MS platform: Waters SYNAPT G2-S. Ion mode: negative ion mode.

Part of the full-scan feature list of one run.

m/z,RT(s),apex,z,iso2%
534.272,508,5.2e4,-,-
303.145,508,3.8e4,-,-
389.182,508,3.4e4,-,-
673.310,509,5.2e5,1,7
493.245,509,1.7e5,1,-
249.080,509,9.0e4,1,-
495.260,509,8.3e4,1,-
449.182,509,8.1e4,1,-
693.289,509,6.5e4,-,-
407.132,509,5.3e4,1,-
492.205,509,4.9e4,-,-
491.193,509,4.3e4,-,-
335.186,509,4.1e4,1,-
691.275,509,3.8e4,-,-
286.166,509,3.4e4,1,-
331.154,509,3.2e4,1,-
345.170,510,8.9e4,1,-
511.219,510,7.7e4,1,-
679.275,510,6.8e4,1,37
481.244,510,5.8e4,1,-
242.139,510,5.4e4,-,-
387.166,510,3.2e4,-,-
655.299,511,7.4e5,1,7
347.186,511,6.6e5,1,-
261.043,511,4.6e5,1,4
712.321,511,7.7e4,1,-
334.166,511,7.1e4,-,-
425.182,511,3.9e4,-,-
687.288,511,3.5e4,1,-
349.202,512,2.1e5,-,-
331.140,512,1.5e5,1,-
325.038,512,8.6e4,1,-
325.129,512,8.2e4,1,-
304.122,512,4.6e4,1,-
671.294,513,4.7e5,1,-
653.283,513,2.9e5,1,-
669.278,513,2.5e5,1,-
523.219,513,8.8e4,-,-
651.267,513,8.0e4,1,-
203.128,513,3.3e4,-,-
